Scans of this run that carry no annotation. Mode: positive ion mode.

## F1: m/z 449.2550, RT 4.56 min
121.0341 (10), 133.0882 (10), 139.0496 (10), 139.1122 (12), 166.1221 (9), 167.1163 (7), 173.1304 (8), 249.1622 (8), 254.2068 (11), 335.1491 (9), 380.1561 (8), 431.2520 (7), 447.2919 (10), 449.2596 (100)

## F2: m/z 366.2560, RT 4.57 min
109.1001 (40), 120.0645 (40), 133.0907 (46), 142.0461 (36), 170.0807 (36), 189.1128 (39), 257.1914 (52), 259.0144 (40), 304.1948 (63), 308.2003 (44), 309.2534 (67), 321.2209 (42), 348.2491 (100), 364.3250 (36)

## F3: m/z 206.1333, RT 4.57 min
100.0744 (6), 181.9492 (10), 188.0851 (11), 188.1233 (8), 206.1364 (100)

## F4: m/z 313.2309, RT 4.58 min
95.0823 (8), 107.0851 (5), 141.1229 (10), 161.1308 (7), 171.0998 (6), 175.1543 (4), 177.1274 (5), 254.2199 (4), 255.2324 (5), 260.2055 (9), 277.2121 (36), 295.2251 (100), 296.2289 (23), 313.2333 (21)

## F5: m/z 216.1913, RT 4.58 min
95.0861 (11), 170.1185 (8), 182.0723 (11), 198.1821 (13), 199.1745 (12), 200.1761 (10), 207.1180 (5), 216.1935 (100)

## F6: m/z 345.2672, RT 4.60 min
91.0740 (1), 121.0637 (1), 151.0948 (3), 158.1599 (1), 226.2151 (100), 227.2182 (13), 227.2464 (1), 228.2190 (1), 261.0721 (1), 264.2293 (1), 270.2325 (1), 286.7728 (1), 327.2248 (2), 329.1717 (2)

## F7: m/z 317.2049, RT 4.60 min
123.1128 (24), 189.1206 (30), 197.1297 (31), 198.1366 (31), 199.1692 (46), 215.1385 (35), 216.1434 (36), 237.1728 (22), 243.1381 (23), 256.1813 (39), 258.8644 (21), 271.2008 (100), 272.2012 (45), 299.2057 (32)

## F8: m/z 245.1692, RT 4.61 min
83.0823 (62), 97.0626 (55), 107.0818 (41), 111.0100 (59), 122.1041 (59), 163.1472 (43), 173.1279 (89), 181.1572 (100), 209.1454 (44), 220.0226 (49), 226.2180 (84), 227.1681 (68), 229.1387 (50), 241.0626 (38)

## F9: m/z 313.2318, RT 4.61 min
121.0991 (10), 123.1097 (12), 161.1360 (14), 179.0346 (14), 181.1335 (13), 254.2659 (10), 267.0854 (16), 277.2078 (28), 278.2124 (12), 295.2245 (100), 296.2234 (18), 296.2503 (13), 306.2069 (11), 311.2060 (13)

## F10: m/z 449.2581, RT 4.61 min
101.0653 (9), 125.0963 (9), 133.0826 (10), 134.0909 (8), 151.0949 (8), 207.0910 (13), 252.1220 (8), 301.7098 (10), 389.1959 (9), 393.0961 (9), 413.2325 (12), 431.2304 (9), 447.3245 (8), 449.2634 (100)

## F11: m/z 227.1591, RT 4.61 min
81.0689 (15), 95.0894 (37), 107.0839 (62), 113.0602 (54), 125.0947 (51), 158.0830 (70), 160.0840 (40), 168.0979 (37), 173.1301 (100)

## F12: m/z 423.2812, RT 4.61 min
109.0628 (18), 129.0906 (27), 149.0897 (19), 161.0923 (20), 164.9243 (23), 166.0087 (21), 208.0977 (20), 209.1315 (18), 233.1805 (20), 240.2295 (76), 325.2094 (40), 335.2160 (22), 381.1251 (50), 423.2793 (100)

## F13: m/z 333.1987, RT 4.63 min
151.1188 (12), 179.1031 (17), 202.1245 (9), 217.1594 (9), 241.1932 (18), 243.2090 (8), 269.1952 (11), 272.1764 (20), 287.1985 (34), 289.1578 (9), 299.0966 (9), 303.1961 (9), 317.2081 (12), 333.2025 (100)

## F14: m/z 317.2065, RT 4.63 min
111.0012 (20), 125.0962 (28), 136.1207 (23), 199.1691 (86), 200.1159 (17), 227.1773 (17), 229.1745 (21), 241.1901 (18), 248.8023 (18), 257.0757 (17), 271.2053 (100), 272.2070 (50), 299.1756 (22), 315.1160 (21)

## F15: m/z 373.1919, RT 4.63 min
177.0502 (11), 185.1567 (6), 202.0931 (8), 227.1350 (8), 281.1688 (8), 312.1846 (7), 331.0325 (8), 355.2173 (7), 356.2323 (9), 357.0523 (9), 357.2121 (7), 359.0309 (8), 371.3022 (8), 373.1948 (100)

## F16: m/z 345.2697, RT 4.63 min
133.0879 (5), 167.1033 (4), 219.0373 (5), 226.2132 (20), 227.2142 (8), 240.2307 (100), 241.0647 (5), 241.2076 (5), 241.2359 (26), 264.2193 (6), 277.0811 (7), 343.0621 (5), 343.2953 (27), 345.2681 (29)

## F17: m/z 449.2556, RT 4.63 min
89.0601 (42), 96.0560 (39), 139.0453 (100), 169.1216 (41), 281.1219 (42), 283.1238 (39), 333.1933 (39), 371.1524 (35), 387.3321 (35), 389.1936 (47), 394.0890 (51), 432.2414 (38), 433.2737 (35), 446.7628 (39)

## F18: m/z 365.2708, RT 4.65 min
91.0574 (9), 123.0632 (9), 126.0516 (14), 148.1066 (8), 153.0949 (8), 181.1069 (8), 189.1219 (8), 192.1272 (8), 210.1142 (17), 240.2288 (46), 262.2133 (66), 266.1848 (9), 307.2680 (100), 308.2779 (12)

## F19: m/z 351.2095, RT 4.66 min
167.0981 (37), 167.1210 (62), 173.1351 (90), 175.1426 (39), 189.1531 (44), 198.1806 (45), 243.2246 (36), 275.1288 (35), 287.2004 (100), 304.2423 (34), 305.2105 (66), 306.1992 (35), 333.2012 (88), 334.2106 (36)

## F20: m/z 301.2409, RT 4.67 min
130.0904 (12), 194.1203 (9), 201.1596 (8), 226.2184 (100), 241.1102 (8), 245.1511 (8), 255.2333 (3), 284.2247 (15), 285.2214 (11)

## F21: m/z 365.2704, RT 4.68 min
126.0516 (26), 150.1342 (5), 183.1721 (9), 210.1047 (6), 240.2323 (65), 241.2344 (11), 262.2119 (51), 263.2216 (6), 275.1981 (6), 307.2702 (100), 308.2737 (26), 321.2892 (8), 349.2986 (6), 363.2780 (6)

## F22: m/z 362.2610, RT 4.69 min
95.0800 (16), 194.1095 (12), 224.1427 (18), 238.1383 (14), 240.2286 (100), 241.2330 (31), 251.0939 (10), 252.1580 (14), 262.2118 (11), 281.1977 (14), 307.2649 (20), 335.2303 (27), 337.2738 (12), 362.2633 (49)

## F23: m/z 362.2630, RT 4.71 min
111.0856 (18), 195.1227 (19), 198.1765 (22), 226.2182 (25), 228.2238 (21), 235.2325 (16), 240.2317 (100), 242.2120 (20), 301.2133 (23), 307.2941 (21), 335.2371 (14), 353.2594 (25), 355.2649 (16), 362.2679 (76)

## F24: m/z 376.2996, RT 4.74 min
116.0708 (14), 135.0703 (17), 158.1022 (13), 159.1139 (16), 190.1616 (18), 230.0775 (22), 234.1138 (10), 245.1252 (11), 266.0670 (10), 274.2393 (13), 295.1830 (10), 313.2138 (12), 351.1740 (17), 376.3039 (100)

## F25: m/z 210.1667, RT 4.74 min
100.0979 (100), 101.0957 (19), 107.0665 (24), 129.9329 (18), 138.1281 (41), 165.1327 (6), 170.1188 (18), 177.1187 (25), 200.1324 (14), 210.1702 (30)

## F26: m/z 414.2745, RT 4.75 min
221.1307 (8), 239.1750 (8), 240.2303 (9), 251.0755 (10), 258.1480 (12), 281.2436 (7), 291.0210 (7), 302.8894 (8), 317.1090 (7), 336.0870 (10), 336.2186 (8), 347.1888 (11), 389.1871 (8), 414.2803 (100)

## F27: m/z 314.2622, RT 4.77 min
93.0718 (12), 107.0466 (11), 121.0976 (15), 147.1132 (13), 172.1666 (10), 249.1757 (10), 261.2281 (10), 276.2280 (27), 278.2464 (100), 279.2459 (39), 296.2243 (18), 296.2568 (27), 296.3379 (12), 297.2591 (19)

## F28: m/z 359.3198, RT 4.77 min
101.0586 (5), 115.0838 (15), 116.0916 (5), 133.0974 (7), 151.0713 (5), 207.0951 (5), 223.0042 (5), 223.1287 (6), 226.2136 (36), 240.2299 (100), 241.2366 (10), 297.2487 (5), 341.2039 (6), 359.3210 (50)

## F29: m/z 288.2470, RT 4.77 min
88.0704 (9), 120.0656 (9), 143.0689 (9), 210.1354 (10), 226.2150 (100), 227.2125 (18), 229.1556 (8), 242.2478 (27), 243.2104 (18), 251.2356 (6), 253.1768 (7), 270.2408 (28), 271.1927 (7), 286.1160 (6)

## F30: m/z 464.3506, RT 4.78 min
103.0749 (6), 203.1460 (7), 234.1340 (7), 250.1596 (11), 268.2215 (8), 288.2516 (11), 296.1653 (9), 339.2202 (7), 401.0832 (7), 402.1596 (8), 426.2108 (8), 427.3816 (9), 455.8389 (8), 464.3546 (100)

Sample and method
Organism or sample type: Homo sapiens
Acquired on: maXis
Preparation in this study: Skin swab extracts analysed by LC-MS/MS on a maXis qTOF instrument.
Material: skin swab extract
Title: skin swabs
MassIVE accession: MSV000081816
